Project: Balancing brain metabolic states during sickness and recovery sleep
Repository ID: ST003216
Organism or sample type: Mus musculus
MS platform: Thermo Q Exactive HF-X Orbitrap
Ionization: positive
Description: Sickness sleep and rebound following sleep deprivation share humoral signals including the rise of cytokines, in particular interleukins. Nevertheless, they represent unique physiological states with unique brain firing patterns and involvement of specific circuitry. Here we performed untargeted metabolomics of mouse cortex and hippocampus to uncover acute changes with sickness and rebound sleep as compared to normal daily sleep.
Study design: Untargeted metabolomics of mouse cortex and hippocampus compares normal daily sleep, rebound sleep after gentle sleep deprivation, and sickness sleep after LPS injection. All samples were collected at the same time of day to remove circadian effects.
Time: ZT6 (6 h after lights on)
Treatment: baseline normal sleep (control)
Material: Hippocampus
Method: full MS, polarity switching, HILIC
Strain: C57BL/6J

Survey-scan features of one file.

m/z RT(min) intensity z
268.1273 4.10 8.0e5 -
268.0769 4.10 5.8e5 -
383.2165 4.10 3.3e5 -
372.0766 4.12 1.1e6 -
268.1167 4.12 9.4e5 -
172.2056 4.12 8.2e5 -
272.0957 4.12 7.3e5 2
271.1103 4.12 5.0e5 -
67.2760 4.12 4.4e5 -
268.0815 4.12 4.1e5 -
268.1687 4.12 2.8e5 -
136.0653 4.14 7.4e5 -
136.0662 4.14 3.1e5 -
136.0646 4.15 6.4e5 -
268.1308 4.15 4.1e5 -
136.0491 4.17 7.7e5 -
212.0704 4.17 4.0e5 -
268.1334 4.17 3.2e5 -
118.0860 4.19 4.3e6 -
320.2422 4.19 3.1e5 -
268.1373 4.21 1.7e6 -
136.0480 4.21 5.5e5 -
97.0646 4.21 2.7e5 -
268.0704 4.23 9.1e5 -
280.1616 4.23 3.9e5 -
289.2476 4.23 2.9e5 -
196.0799 4.23 2.7e5 -
400.2428 4.25 2.9e5 -
181.1219 4.25 2.6e5 -
268.1170 4.27 5.4e5 -
184.1693 4.27 3.8e5 -
212.0994 4.29 4.3e5 -
194.0842 4.30 4.7e6 -
85.0758 4.30 2.3e6 -
98.0711 4.30 2.1e6 -
99.0551 4.30 1.6e6 -
103.0863 4.30 1.0e6 -
112.0867 4.30 7.9e5 -
97.0758 4.30 6.1e5 -
76.0391 4.30 5.9e5 -
101.0344 4.30 4.1e5 -
163.0975 4.30 3.1e5 -
87.0551 4.30 2.6e5 -
258.1693 4.32 1.0e6 1
135.1013 4.34 3.8e6 -
227.1245 4.34 4.5e5 -
276.1797 4.34 2.9e5 -
115.0693 4.36 4.4e6 -
152.1278 4.36 1.9e6 -
115.0630 4.36 1.1e6 -
199.0362 4.36 7.2e5 -
123.1166 4.36 6.7e5 -
317.0987 4.38 5.1e6 1
412.1622 4.38 5.5e5 -
325.1530 4.38 4.9e5 -
206.1019 4.38 4.1e5 -
212.0889 4.38 3.7e5 -
331.2219 4.38 3.2e5 -
283.1392 4.38 3.1e5 -
212.1206 4.38 2.8e5 -
210.1140 4.42 6.3e5 -
212.0889 4.42 3.2e5 -
135.1013 4.44 3.3e6 -
83.0490 4.45 4.6e6 -
85.0759 4.47 4.5e6 -
254.1399 4.47 3.8e6 -
237.1134 4.47 2.4e6 1
101.0707 4.47 1.5e6 -
98.0711 4.47 1.5e6 -
103.0864 4.47 1.3e6 -
112.0867 4.47 1.1e6 -
110.0711 4.47 9.1e5 -
253.1435 4.47 8.6e5 -
236.1170 4.47 6.6e5 -
115.0863 4.47 5.4e5 -
97.0759 4.47 5.2e5 -
114.0688 4.47 4.1e5 -
340.1765 4.47 3.9e5 -
219.1029 4.47 3.6e5 -
201.0925 4.47 3.4e5 -
137.0769 4.49 6.5e5 -
259.0953 4.49 4.0e5 -
137.0700 4.49 3.0e5 -
135.1013 4.51 3.6e6 -
241.2030 4.53 3.9e6 -
136.0867 4.53 3.4e5 -
137.0758 4.53 2.6e5 -
98.0711 4.55 2.0e6 -
140.0816 4.55 8.7e5 -
113.0707 4.55 7.6e5 -
84.0555 4.55 7.1e5 -
122.0710 4.55 6.3e5 -
125.0820 4.55 5.9e5 -
281.1462 4.55 4.3e5 -
138.0658 4.55 3.2e5 -
126.0660 4.55 3.1e5 -
117.0656 4.55 2.9e5 -
154.1029 4.55 2.8e5 -
155.1062 4.55 2.7e5 -
217.1177 4.55 2.6e5 -
100.0503 4.55 2.6e5 -
80.0493 4.57 1.2e6 -
171.1125 4.59 5.4e6 -
125.0707 4.59 4.4e6 -
138.0547 4.59 2.7e5 -
160.0965 4.60 3.6e6 -
135.1013 4.60 3.4e6 -
130.0496 4.60 2.2e6 -
159.0625 4.60 2.0e6 1
137.0935 4.60 1.1e6 -
319.0952 4.60 8.1e5 -
447.1801 4.60 3.5e5 -
154.1225 4.60 3.1e5 -
384.2024 4.62 3.5e6 1
303.1212 4.62 2.9e6 1
158.1173 4.62 1.3e6 1
383.2060 4.62 8.4e5 -
111.0438 4.62 5.9e5 -
187.1073 4.62 4.5e5 -
442.2248 4.62 4.0e5 -
451.2443 4.62 3.0e5 -
280.1431 4.64 5.8e6 1
263.1290 4.64 2.8e6 1
228.2317 4.64 2.7e6 1
423.1816 4.64 2.2e6 1
297.1695 4.64 1.5e6 -
241.7047 4.64 1.4e6 2
245.1185 4.64 8.3e5 -
302.1250 4.64 7.5e5 -
271.0916 4.64 2.8e5 -
425.1982 4.66 1.9e6 1
424.2018 4.66 7.8e5 -
84.0523 4.66 7.1e5 -
129.1043 4.66 6.7e5 -
155.1104 4.68 1.9e6 1
255.1431 4.68 1.8e6 1
166.0720 4.68 1.4e6 -
89.0595 4.68 7.3e5 -
262.1325 4.68 6.3e5 1
528.2612 4.68 4.9e5 -
445.1635 4.68 3.1e5 -
161.0998 4.68 2.9e5 -
356.1534 4.68 2.7e5 -
112.0755 4.70 7.6e5 -
94.0649 4.70 5.0e5 -
215.1080 4.70 4.6e5 -
186.0929 4.70 3.0e5 -
197.1280 4.70 2.8e5 -
527.2652 4.72 2.9e5 -
137.0835 4.74 8.9e5 -
82.0650 4.74 7.3e5 -
212.0900 4.74 3.5e5 -
194.0842 4.75 3.3e6 -
266.1226 4.75 4.9e5 -
137.0847 4.75 4.6e5 -
185.1533 4.75 2.8e5 -
304.2990 4.77 6.2e5 -
137.0690 4.77 4.2e5 -
203.0909 4.77 2.9e5 -
130.0497 4.79 3.8e6 -
258.0804 4.79 8.9e5 -
218.1382 4.81 5.0e6 1
113.0343 4.81 4.6e6 1
85.0759 4.81 3.3e6 -
83.0602 4.81 3.3e6 -
98.0711 4.81 1.9e6 -
245.0763 4.81 1.5e6 1
101.0708 4.81 1.5e6 -
99.0551 4.81 1.4e6 -
112.0867 4.81 1.2e6 -
103.0864 4.81 1.1e6 -
110.0711 4.81 8.0e5 -
97.0759 4.81 7.1e5 -
267.0581 4.81 4.6e5 -
136.0868 4.81 3.3e5 -
128.1181 4.81 3.2e5 -
128.0817 4.81 2.9e5 -
163.0975 4.81 2.7e5 -
446.2179 4.81 2.7e5 -
197.1129 4.83 4.0e6 1
182.1602 4.83 1.2e6 -
205.0987 4.83 3.0e5 -
191.1023 4.83 3.0e5 -
190.0819 4.85 2.9e5 -
102.0660 4.87 3.6e6 -
130.0861 4.89 1.8e6 -
229.1541 4.89 5.2e5 -
85.0759 4.92 2.0e6 -
103.0864 4.92 5.4e5 -
102.0660 4.94 5.3e6 -
541.1463 4.94 4.2e5 -
122.0688 5.04 1.1e6 -
104.0704 5.06 3.7e6 -
159.0274 5.09 4.6e5 -
273.0834 5.09 4.0e5 -
240.1085 5.11 1.8e6 1
104.0703 5.13 4.7e6 -
125.0707 5.15 4.7e6 -
135.1013 5.15 3.6e6 -
122.0808 5.15 7.5e5 -
